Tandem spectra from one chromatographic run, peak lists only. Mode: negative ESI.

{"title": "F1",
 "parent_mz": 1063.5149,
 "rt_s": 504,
 "mz": [290.0903,290.1171,290.1377,290.1591,290.1964,291.0917,292.0935,581.1849,582.1885,917.4828,917.9844,918.4858,918.9871,919.4878,1041.5374,1054.0245,1054.5267,1055.0293],
 "i": [100,16,12,11,10,46,10,32,9,64,69,52,26,10,8,8,13,9]}

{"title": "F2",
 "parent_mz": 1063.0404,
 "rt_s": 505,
 "mz": [290.0915,290.1165,290.1373,290.1592,290.1949,291.0917,292.0937,581.1854,582.1884,917.4832,917.9846,918.4860,918.9869,919.4869,1054.0259,1054.5259,1055.0284,1063.0317],
 "i": [100,25,14,12,21,46,11,34,10,65,65,51,27,9,11,13,10,86]}

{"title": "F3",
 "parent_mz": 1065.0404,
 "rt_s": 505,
 "mz": [87.0086,290.0887,291.0916,292.0935,581.1850,582.1885,583.1905,917.9838,918.4853,918.9868,919.4875,919.9885,1042.0382,1042.5404,1055.0272,1055.5312,1063.5306,1065.0369],
 "i": [3,100,37,13,12,7,4,16,53,37,14,5,4,3,7,5,5,53]}

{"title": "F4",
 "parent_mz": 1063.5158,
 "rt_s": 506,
 "mz": [290.0906,290.1169,290.1377,290.1591,290.1962,291.0917,292.0934,581.1851,582.1882,917.4827,917.9842,918.4857,918.9870,919.4876,1041.5369,1054.0256,1054.5262,1055.0284],
 "i": [100,19,12,11,13,47,11,34,10,64,68,52,27,10,8,9,13,9]}

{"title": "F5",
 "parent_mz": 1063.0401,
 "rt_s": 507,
 "mz": [290.0910,290.1167,290.1375,290.1591,290.1956,291.0917,292.0940,581.1854,582.1882,917.4825,917.9841,918.4858,918.9863,919.4877,1054.0240,1054.5269,1055.0283,1063.0316],
 "i": [100,22,13,12,20,45,10,35,10,66,66,51,25,9,10,13,10,86]}

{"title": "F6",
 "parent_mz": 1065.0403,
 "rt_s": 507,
 "mz": [87.0084,290.0886,291.0917,292.0935,581.1852,582.1885,583.1906,917.4821,917.9840,918.4853,918.9872,919.4883,919.9888,1042.0396,1055.0292,1055.5291,1063.5314,1065.0361],
 "i": [3,100,36,11,11,7,3,3,15,53,33,14,5,4,6,6,4,48]}

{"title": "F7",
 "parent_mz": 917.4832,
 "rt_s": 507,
 "mz": [142.0504,241.0109,290.0881,291.0911,292.0942,581.1870,582.1929,886.6290,888.6442,889.6447,908.4745,908.9826,917.4813],
 "i": [1,1,18,3,1,4,1,1,2,1,1,1,100]}

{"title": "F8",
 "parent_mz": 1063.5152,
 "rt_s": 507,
 "mz": [290.0903,290.1170,290.1376,290.1591,290.1963,291.0917,292.0938,581.1853,582.1885,917.4825,917.9842,918.4858,918.9865,919.4873,1041.5380,1054.0250,1054.5270,1055.0276],
 "i": [100,17,12,11,10,47,11,32,10,66,69,54,27,10,7,8,13,9]}

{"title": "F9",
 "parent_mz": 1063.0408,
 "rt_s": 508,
 "mz": [290.0900,290.1170,290.1376,290.1590,290.1964,291.0916,292.0937,581.1852,582.1880,917.4822,917.9845,918.4854,918.9868,919.4871,1054.0247,1054.5265,1055.0278,1063.0310],
 "i": [100,16,12,11,9,44,9,32,8,66,68,51,26,8,10,13,9,89]}

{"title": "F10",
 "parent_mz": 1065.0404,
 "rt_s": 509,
 "mz": [87.0084,290.0885,291.0917,292.0937,581.1850,582.1881,583.1911,917.9829,918.4854,918.9865,919.4892,919.9885,1042.0409,1042.5411,1055.0273,1055.5299,1063.5320,1065.0360],
 "i": [3,100,35,11,10,7,3,14,48,33,12,4,3,2,5,5,4,46]}

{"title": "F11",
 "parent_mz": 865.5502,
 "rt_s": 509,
 "mz": [152.9953,191.1802,229.1963,283.2439,284.2469,285.2500,327.2339,327.2634,327.2835,327.3079,327.3277,327.3497,328.2367,329.2398,463.2267,537.2637,555.2741,865.5524],
 "i": [5,8,12,74,29,4,100,7,5,5,4,3,53,7,3,4,9,15]}

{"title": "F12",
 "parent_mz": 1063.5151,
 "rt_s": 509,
 "mz": [87.0083,290.0895,290.1373,290.1589,290.1965,291.0918,292.0940,581.1853,582.1883,917.4823,917.9843,918.4854,918.9866,919.4884,1041.5365,1054.0256,1054.5258,1055.0288],
 "i": [7,100,11,10,7,45,9,29,10,64,70,50,24,8,7,9,11,9]}

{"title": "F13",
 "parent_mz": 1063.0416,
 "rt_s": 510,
 "mz": [290.0900,290.1170,290.1375,290.1590,290.1964,291.0916,292.0938,581.1851,582.1883,917.4824,917.9841,918.4859,918.9873,919.4882,1054.0249,1054.5262,1055.0282,1063.0311],
 "i": [100,16,11,11,9,43,9,31,9,65,66,50,24,9,10,13,8,90]}

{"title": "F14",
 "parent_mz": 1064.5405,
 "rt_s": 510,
 "mz": [87.0085,290.0888,290.1188,291.0916,292.0932,581.1853,582.1880,917.4809,917.9839,918.4856,918.9869,919.4879,1041.5363,1042.0391,1054.5280,1055.0280,1055.5305,1064.5348],
 "i": [5,100,5,41,9,16,9,10,59,56,28,11,4,5,5,6,4,70]}

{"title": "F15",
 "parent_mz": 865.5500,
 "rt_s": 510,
 "mz": [152.9956,191.1805,229.1963,283.2438,284.2471,285.2503,327.2338,327.2641,327.2832,327.3078,327.3274,328.2370,329.2412,463.2261,537.2640,555.2737,556.2772,865.5525],
 "i": [5,6,10,73,27,3,100,6,4,4,3,46,9,3,4,8,3,12]}

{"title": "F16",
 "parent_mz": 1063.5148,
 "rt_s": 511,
 "mz": [290.0894,290.1161,290.1588,290.1793,290.1966,291.0917,292.0935,581.1853,582.1885,917.4828,917.9842,918.4856,918.9868,919.4880,1041.5369,1054.0256,1054.5269,1055.0291],
 "i": [100,11,9,5,5,40,8,29,9,61,67,51,24,9,7,7,10,8]}

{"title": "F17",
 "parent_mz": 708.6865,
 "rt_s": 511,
 "mz": [87.0085,108.0449,126.0556,138.0560,142.0514,150.0558,154.0518,168.0655,170.0450,272.0775,290.0883,290.1944,291.0915,419.2582,493.1679,581.1850,582.1907,708.6862],
 "i": [7,2,3,2,2,2,2,3,4,4,100,3,14,2,2,7,2,73]}

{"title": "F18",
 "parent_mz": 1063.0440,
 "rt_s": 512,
 "mz": [87.0081,290.0893,290.1588,290.1965,291.0916,292.0936,581.1852,582.1880,917.4826,917.9840,918.4854,918.9874,919.4909,1041.5372,1054.0250,1054.5262,1055.0282,1063.0309],
 "i": [6,100,9,6,40,8,36,10,63,66,48,25,10,6,9,10,7,91]}

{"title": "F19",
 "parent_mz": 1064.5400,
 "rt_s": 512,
 "mz": [290.0888,290.1188,290.1581,291.0918,292.0935,581.1855,582.1884,917.4814,917.9838,918.4858,918.9878,919.4901,919.9901,1042.0385,1054.5262,1055.0272,1055.5316,1064.5354],
 "i": [100,4,4,37,8,20,10,9,49,49,30,13,4,4,5,6,5,70]}

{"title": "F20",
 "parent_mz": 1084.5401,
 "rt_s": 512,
 "mz": [272.0777,290.0882,291.0916,332.0990,333.1021,579.2049,581.1850,623.1958,624.1991,625.2011,917.4818,917.9838,918.4857,918.9895,938.4875,938.9884,939.4944,1084.5380],
 "i": [10,65,9,26,5,10,3,100,35,9,14,16,12,6,5,6,5,44]}

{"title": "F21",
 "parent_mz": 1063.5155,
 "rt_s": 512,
 "mz": [290.0891,290.1161,290.1367,290.1586,291.0915,292.0940,537.1950,581.1850,582.1883,917.4821,917.9839,918.4856,918.9872,919.4902,1041.5374,1054.0245,1054.5258,1055.0292],
 "i": [100,9,8,8,36,7,6,45,15,55,60,48,26,11,6,6,8,6]}

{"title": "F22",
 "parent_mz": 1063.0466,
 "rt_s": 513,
 "mz": [290.0888,290.1166,290.1364,290.1584,291.0916,292.0936,537.1948,581.1852,582.1883,583.1897,917.4822,917.9838,918.4861,918.9888,919.4905,1054.0248,1054.5295,1055.0273],
 "i": [100,8,7,7,32,7,10,78,25,7,53,53,43,24,9,6,8,5]}

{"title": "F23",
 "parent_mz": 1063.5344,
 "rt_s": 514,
 "mz": [290.0888,290.1174,290.1356,290.1583,291.0918,292.0937,537.1952,581.1854,582.1883,583.1899,917.4824,917.9842,918.4862,918.9889,919.4917,1054.5271,1055.0293,1063.5323],
 "i": [100,7,6,5,31,6,10,84,28,8,44,51,41,23,10,6,5,87]}

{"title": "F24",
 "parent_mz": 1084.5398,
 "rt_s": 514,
 "mz": [272.0776,290.0883,291.0918,332.0986,333.1034,561.1940,579.2061,580.2088,581.1863,623.1958,624.1987,625.2019,626.2029,917.4818,917.9846,918.4851,918.9867,1084.5378],
 "i": [5,24,4,12,2,2,10,3,2,100,35,10,2,4,6,4,2,16]}

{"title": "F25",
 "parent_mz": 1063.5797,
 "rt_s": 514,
 "mz": [290.0888,290.1186,290.1351,290.1582,291.0915,292.0936,537.1951,581.1854,582.1883,583.1902,917.4823,917.9839,918.4861,918.9885,919.4910,1041.5367,1054.5269,1055.0302],
 "i": [100,5,5,5,27,5,11,91,32,9,38,44,36,21,10,4,5,5]}

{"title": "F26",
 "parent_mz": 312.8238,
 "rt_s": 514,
 "mz": [126.9046,126.9565,126.9810,172.0188,173.9982,184.0204,185.0180,185.0516,199.0309,211.0293,227.0618,229.0422,271.0515,272.0545],
 "i": [100,1,1,2,2,2,1,2,5,1,6,3,22,2]}

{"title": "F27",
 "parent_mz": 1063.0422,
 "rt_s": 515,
 "mz": [290.0887,290.1172,290.1343,291.0914,292.0936,537.1949,538.1979,581.1854,582.1883,583.1901,917.4818,917.9837,918.4858,918.9889,919.4903,1054.5278,1055.0300,1063.0300],
 "i": [93,4,3,21,4,12,4,100,39,11,31,32,26,16,7,4,4,59]}

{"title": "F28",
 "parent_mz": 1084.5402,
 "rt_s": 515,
 "mz": [272.0775,290.0883,291.0920,332.0989,333.1016,422.1317,561.1965,579.2054,580.2079,623.1959,624.1988,625.2008,626.2031,917.4807,917.9837,918.4847,918.9887,1084.5374],
 "i": [4,19,2,11,2,2,2,10,4,100,37,10,2,5,5,4,2,11]}

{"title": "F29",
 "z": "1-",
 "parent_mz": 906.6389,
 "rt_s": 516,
 "mz": [905.5204,905.6241,906.5259,906.6375,906.7927,907.0449],
 "i": [1,11,1,100,2,1]}

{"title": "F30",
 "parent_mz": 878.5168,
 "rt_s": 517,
 "mz": [152.9954,283.2435,284.2465,327.2336,328.2366,463.2268,463.2615,463.3152,464.2298,465.2330,481.2373,482.2406,791.4690,791.5484,791.5842,792.4722,793.4746,794.4772],
 "i": [25,24,6,45,15,77,4,3,44,8,43,15,100,4,4,84,39,8]}

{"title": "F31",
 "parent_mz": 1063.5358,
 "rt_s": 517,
 "mz": [290.0886,291.0914,292.0938,380.1203,537.1954,538.1990,581.1854,582.1878,583.1894,584.1921,917.4826,917.9838,918.4871,918.9886,919.4924,919.9940,1055.0330,1063.5323],
 "i": [79,12,3,2,10,3,100,34,10,2,14,16,14,9,5,2,2,32]}

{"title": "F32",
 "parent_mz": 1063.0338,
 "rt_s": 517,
 "mz": [290.0884,291.0915,292.0935,380.1206,519.1855,537.1947,538.1985,581.1853,581.3094,582.1884,583.1907,584.1945,917.4819,917.9830,918.4861,918.9904,919.4910,1063.0309],
 "i": [74,11,2,2,2,11,3,100,2,35,9,2,15,15,15,9,4,26]}

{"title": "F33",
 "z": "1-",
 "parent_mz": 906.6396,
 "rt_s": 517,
 "mz": [905.5246,905.6250,906.5252,906.6373,906.7606,906.7932,906.8305,906.8658,906.8966,906.9350,907.0442],
 "i": [1,9,2,100,1,1,1,1,1,1,1]}

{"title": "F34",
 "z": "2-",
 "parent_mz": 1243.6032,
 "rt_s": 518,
 "mz": [290.0884,332.0987,579.2054,581.1851,582.1876,623.1960,624.1987,625.2012,1077.0472,1077.5469,1078.0487,1098.0507,1098.5533,1099.0554,1243.5990,1245.1042,1245.6035,1246.1053],
 "i": [21,5,6,29,8,100,34,10,12,14,10,6,8,5,55,38,17,8]}

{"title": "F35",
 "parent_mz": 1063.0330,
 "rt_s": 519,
 "mz": [290.0884,291.0914,292.0930,380.1198,537.1946,538.1979,581.1852,581.3394,582.1883,583.1900,584.1914,917.4816,917.9834,918.4869,918.9901,919.4875,1041.5363,1063.0302],
 "i": [59,8,2,2,9,3,100,1,28,8,1,9,9,10,6,3,1,13]}

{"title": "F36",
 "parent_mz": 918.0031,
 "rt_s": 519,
 "mz": [87.0086,154.0506,170.0456,290.0884,291.0916,292.0938,493.1688,581.1851,582.1880,583.1899,726.5901,887.4709,887.9712,888.6447,889.6477,890.6499,908.4769,908.9794],
 "i": [3,3,3,95,14,3,8,100,30,8,4,3,3,40,25,8,3,4]}

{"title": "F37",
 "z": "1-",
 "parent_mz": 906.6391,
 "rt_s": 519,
 "mz": [241.0116,303.2331,439.2277,906.6371],
 "i": [1,1,1,100]}

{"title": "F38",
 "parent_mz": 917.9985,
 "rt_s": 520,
 "mz": [87.0085,154.0503,170.0458,290.0885,291.0916,292.0938,493.1687,581.1853,582.1879,583.1924,726.5906,888.6452,889.6489,890.6517,908.4772,908.9763,909.4806,917.9849],
 "i": [2,1,1,40,7,1,3,37,11,3,2,16,9,3,2,2,1,100]}

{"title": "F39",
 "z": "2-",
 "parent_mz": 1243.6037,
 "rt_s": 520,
 "mz": [290.0884,332.0999,579.2060,581.1849,582.1887,623.1960,624.1986,625.2006,1077.0459,1077.5471,1078.0505,1078.5496,1098.0504,1098.5558,1243.5995,1245.1044,1245.6061,1246.1075],
 "i": [20,5,6,25,6,100,34,9,11,13,9,4,5,6,51,32,15,6]}

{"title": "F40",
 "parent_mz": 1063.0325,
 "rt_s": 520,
 "mz": [290.0884,291.0922,292.0939,380.1201,519.1843,537.1954,538.1963,581.1850,581.3254,581.3522,582.1890,583.1906,917.4827,917.9826,918.4876,918.9882,919.4902,1063.0306],
 "i": [49,6,1,2,2,8,2,100,1,1,29,7,6,6,7,5,2,10]}

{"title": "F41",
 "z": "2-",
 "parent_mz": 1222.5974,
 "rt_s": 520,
 "mz": [290.0887,291.0918,537.1948,581.1850,582.1881,583.1901,917.4815,917.9837,918.4847,918.9864,919.4878,1077.0465,1077.5499,1078.0511,1078.5510,1222.5936,1224.6007,1225.1003],
 "i": [24,3,6,100,28,7,39,39,22,9,3,12,15,10,5,36,9,4]}

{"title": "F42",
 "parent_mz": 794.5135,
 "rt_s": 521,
 "mz": [255.2327,279.2338,327.2339,794.5119],
 "i": [1,1,1,100]}

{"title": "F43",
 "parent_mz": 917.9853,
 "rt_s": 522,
 "mz": [87.0085,142.0507,170.0458,272.0776,290.0888,290.1187,290.1352,291.0918,292.0938,581.1852,582.1885,888.6445,889.6479,890.6516,908.4770,908.9786,909.4825,917.9952],
 "i": [2,2,1,1,31,1,1,7,1,12,4,7,4,1,1,2,1,100]}

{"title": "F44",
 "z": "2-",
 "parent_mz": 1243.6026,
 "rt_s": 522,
 "mz": [290.0886,579.2049,581.1848,582.1888,623.1957,624.1990,625.2018,1077.0458,1077.5472,1078.0500,1078.5536,1098.0513,1098.5533,1099.0557,1243.6002,1245.1047,1245.6049,1246.1071],
 "i": [17,5,21,6,100,30,8,8,11,7,4,4,5,4,42,29,13,5]}

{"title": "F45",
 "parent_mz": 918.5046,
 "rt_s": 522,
 "mz": [87.0084,142.0505,154.0506,168.0665,170.0458,290.0888,291.0917,292.0933,581.1850,582.1884,583.1914,888.6452,889.6485,890.6518,908.9778,909.4812,918.5030],
 "i": [5,5,3,3,4,100,23,4,31,10,3,18,13,5,5,4,83]}

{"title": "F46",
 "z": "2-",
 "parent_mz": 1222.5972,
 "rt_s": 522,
 "mz": [290.0886,537.1951,581.1849,582.1883,583.1899,917.4822,917.9840,918.4850,918.9857,919.4861,919.9874,1077.0458,1077.5479,1078.0490,1078.5529,1222.5956,1224.0991,1224.6003],
 "i": [14,3,54,15,4,98,100,58,22,9,2,7,9,7,3,20,12,6]}

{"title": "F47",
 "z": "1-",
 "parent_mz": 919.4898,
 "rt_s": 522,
 "mz": [87.0084,142.0505,290.0884,291.0914,292.0935,581.1854,582.1885,583.1900,888.6438,889.6489,890.6512,896.4896,909.4789,917.9835,919.4881],
 "i": [2,2,37,11,4,5,5,2,2,4,3,2,1,17,100]}

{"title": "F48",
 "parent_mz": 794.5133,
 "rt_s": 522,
 "mz": [255.2324,279.2328,283.2437,327.2334,329.2467,465.2426,794.5118],
 "i": [2,1,1,1,1,1,100]}

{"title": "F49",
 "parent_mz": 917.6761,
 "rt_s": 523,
 "mz": [87.0081,142.0508,170.0455,290.0888,290.1183,290.1353,290.1581,291.0917,292.0936,581.1853,582.1881,888.6453,889.6489,895.4872,895.9889,908.4748,908.9778,917.6712],
 "i": [6,4,4,100,4,4,4,22,5,30,9,19,10,4,4,4,5,56]}

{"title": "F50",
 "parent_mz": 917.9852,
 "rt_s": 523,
 "mz": [87.0084,142.0507,170.0456,290.0888,290.1185,290.1355,291.0915,292.0935,581.1853,582.1886,807.4380,888.6453,889.6473,895.9862,908.4768,908.9786,909.4824,917.9858],
 "i": [2,2,2,39,1,1,8,2,9,2,1,6,3,1,2,2,1,100]}

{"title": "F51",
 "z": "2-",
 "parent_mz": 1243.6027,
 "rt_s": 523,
 "mz": [290.0882,332.0992,579.2056,581.1851,582.1898,623.1958,624.1990,625.2018,1077.0500,1077.5468,1078.0499,1078.5507,1098.0519,1098.5511,1243.5985,1245.1040,1245.6071,1246.1080],
 "i": [18,4,5,20,5,100,28,8,8,9,7,3,4,3,32,22,13,5]}

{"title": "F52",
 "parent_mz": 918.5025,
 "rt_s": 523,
 "mz": [87.0086,142.0506,168.0665,170.0456,290.0888,291.0917,292.0939,581.1850,582.1877,888.6456,889.6466,890.6531,895.9901,908.9784,909.4811,918.5034],
 "i": [5,5,3,3,97,20,5,17,5,13,8,3,3,5,3,100]}

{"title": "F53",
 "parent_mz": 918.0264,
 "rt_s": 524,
 "mz": [87.0082,142.0504,290.0887,290.1184,290.1352,290.1581,291.0918,292.0938,581.1853,582.1889,806.9350,888.6449,889.6481,895.9884,908.4781,908.9782,909.4812,918.0278],
 "i": [5,5,93,4,3,3,20,4,16,5,3,13,8,3,4,5,3,100]}

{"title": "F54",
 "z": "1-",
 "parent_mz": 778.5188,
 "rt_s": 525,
 "mz": [778.5173,778.6321,778.7939,778.8868,779.0133],
 "i": [100,4,1,1,1]}

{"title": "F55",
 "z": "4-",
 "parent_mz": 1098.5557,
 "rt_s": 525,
 "mz": [272.0783,290.0884,291.0921,292.0931,332.0992,623.1956,624.2002,931.4971,931.9984,932.4997,933.0034,952.5023,953.0053,953.5075,954.0095,1098.5526,1100.5555,1101.0566],
 "i": [8,100,15,4,21,12,4,19,23,13,6,8,11,7,4,84,8,4]}

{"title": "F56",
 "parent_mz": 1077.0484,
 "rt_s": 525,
 "mz": [87.0082,290.0885,291.0914,292.0940,537.1939,581.1845,582.1889,931.4972,931.9995,932.5008,933.0028,933.5028,1055.0497,1055.5533,1068.0377,1068.5417,1069.0439,1077.0460],
 "i": [2,100,16,3,2,11,3,25,26,16,7,2,2,2,3,4,2,56]}

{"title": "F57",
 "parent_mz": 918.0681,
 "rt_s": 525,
 "mz": [87.0085,142.0506,170.0454,272.0783,290.0888,290.1184,291.0918,292.0939,581.1856,582.1878,888.6447,889.6488,895.4879,895.9898,908.4769,908.9782,909.4813,918.0666],
 "i": [6,5,4,4,100,3,22,4,14,4,12,8,3,4,3,5,4,42]}

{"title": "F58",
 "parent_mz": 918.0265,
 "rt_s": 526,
 "mz": [87.0082,142.0506,170.0456,272.0773,290.0888,291.0920,292.0933,581.1851,582.1883,807.4381,888.6445,889.6470,890.6538,895.4872,895.9907,908.4758,908.9792,909.4785],
 "i": [5,4,3,3,100,21,4,12,3,3,11,7,3,3,4,3,5,3]}

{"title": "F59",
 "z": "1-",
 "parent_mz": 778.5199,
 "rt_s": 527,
 "mz": [778.5193,778.5634,778.6341,778.6854,778.7278,778.8900,778.9866],
 "i": [100,9,7,10,4,1,1]}

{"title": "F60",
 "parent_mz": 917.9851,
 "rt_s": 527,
 "mz": [87.0081,142.0505,168.0666,170.0456,272.0776,290.0887,291.0915,292.0932,581.1848,807.4382,888.6437,889.6472,895.4893,895.9865,908.4798,908.9789,909.4776,917.9945],
 "i": [2,1,1,1,1,29,6,1,3,1,3,2,1,1,1,1,1,100]}

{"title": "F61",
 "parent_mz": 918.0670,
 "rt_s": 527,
 "mz": [87.0083,142.0507,170.0451,272.0776,290.0887,291.0915,292.0940,581.1853,582.1882,806.9356,888.6455,889.6479,895.4867,895.9897,908.4751,908.9789,909.4819,918.0674],
 "i": [4,5,3,3,100,20,4,12,3,3,10,6,3,4,3,5,3,31]}

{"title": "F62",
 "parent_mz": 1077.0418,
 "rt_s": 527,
 "mz": [290.0889,290.1189,290.1345,290.1582,291.0918,292.0937,581.1850,582.1885,931.4976,931.9995,932.5006,933.0019,933.5048,1055.5551,1068.0400,1068.5428,1069.0433,1077.0463],
 "i": [100,4,3,4,22,5,17,4,44,46,28,12,4,4,5,6,4,77]}

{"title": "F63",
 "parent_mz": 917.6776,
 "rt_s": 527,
 "mz": [87.0086,142.0507,168.0659,170.0455,290.0888,291.0917,292.0945,581.1858,582.1880,806.9388,888.6452,889.6466,895.4860,895.9877,908.4755,908.9801,909.4806,917.6702],
 "i": [5,4,3,3,100,18,4,10,3,3,11,6,3,4,4,4,3,47]}

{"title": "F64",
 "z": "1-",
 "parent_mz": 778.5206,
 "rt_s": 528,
 "mz": [96.9593,778.5281],
 "i": [1,100]}

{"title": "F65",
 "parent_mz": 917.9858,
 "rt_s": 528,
 "mz": [87.0085,138.0555,142.0502,168.0664,170.0459,290.0887,291.0917,292.0935,581.1857,582.1857,806.9383,888.6467,889.6490,895.9906,908.4788,908.9781,909.4788,917.9922],
 "i": [2,1,1,1,1,29,5,1,3,1,1,3,2,1,1,1,1,100]}

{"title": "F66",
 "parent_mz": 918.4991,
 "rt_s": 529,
 "mz": [87.0085,142.0507,168.0667,290.0887,291.0918,292.0937,581.1852,888.6462,889.6481,895.9899,908.9797,909.4789],
 "i": [4,4,3,100,18,4,7,9,5,3,4,3]}

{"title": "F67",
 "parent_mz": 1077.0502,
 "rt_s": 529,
 "mz": [290.0889,290.1181,290.1357,290.1584,291.0917,292.0936,581.1853,582.1883,931.4981,931.9997,932.5012,933.0031,933.5026,1055.5531,1068.0415,1068.5424,1069.0425,1077.0465],
 "i": [100,6,5,5,26,5,20,5,51,54,34,15,5,4,6,7,5,84]}

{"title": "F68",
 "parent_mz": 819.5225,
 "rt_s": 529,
 "mz": [152.9945,191.1795,229.1963,279.2325,281.2487,281.3465,282.2519,283.2434,284.2473,303.2331,305.2483,327.2332,328.2366,329.2389,463.2257,509.2882,537.2633,819.5205],
 "i": [1,1,1,1,42,1,10,14,4,1,1,26,7,1,1,1,1,100]}

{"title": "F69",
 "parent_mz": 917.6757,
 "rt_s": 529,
 "mz": [87.0082,142.0507,170.0461,272.0778,290.0888,291.0920,292.0939,581.1855,806.9373,807.4398,888.6460,889.6492,890.6559,895.4873,895.9891,908.4758,908.9784,917.6703],
 "i": [4,4,4,3,100,17,3,8,4,3,9,5,3,3,3,4,4,34]}

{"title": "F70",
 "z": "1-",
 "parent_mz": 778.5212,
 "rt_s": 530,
 "mz": [778.3602,778.4281,778.5296,778.5950,778.6892,778.8920,778.9517,779.0149],
 "i": [1,1,100,11,25,2,2,1]}

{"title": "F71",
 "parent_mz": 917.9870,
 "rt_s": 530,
 "mz": [87.0082,142.0505,168.0660,170.0455,290.0886,291.0914,292.0945,581.1855,807.4383,888.6452,889.6470,895.4894,895.9882,896.4931,908.4785,908.9822,909.4779,917.9862],
 "i": [1,1,1,1,30,5,1,2,1,2,1,1,1,1,1,1,1,100]}

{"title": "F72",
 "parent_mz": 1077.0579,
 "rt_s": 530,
 "mz": [290.0888,290.1173,290.1362,290.1584,291.0917,292.0934,581.1851,582.1891,931.4985,931.9996,932.5013,933.0024,933.5042,1055.5542,1068.0397,1068.5426,1069.0446,1077.0463],
 "i": [100,7,6,6,31,6,21,6,54,57,35,16,6,5,7,8,6,90]}

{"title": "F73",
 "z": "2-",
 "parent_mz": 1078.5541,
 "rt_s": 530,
 "mz": [290.0886,291.0916,292.0935,581.1843,582.1882,931.4979,931.9998,932.5009,933.0021,933.5035,1055.5540,1056.0519,1068.5417,1069.0446,1069.5469,1077.0435,1078.5507,1080.0570],
 "i": [100,25,6,11,6,7,36,32,17,6,3,3,4,4,3,3,57,3]}

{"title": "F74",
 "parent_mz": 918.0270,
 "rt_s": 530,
 "mz": [87.0087,138.0556,142.0503,168.0665,272.0780,290.0885,291.0918,292.0927,581.1854,806.9382,888.6436,889.6470,890.6563,895.4873,895.9876,896.4903,908.4764,908.9776],
 "i": [4,2,4,2,3,100,16,4,8,2,8,4,3,3,3,2,3,4]}
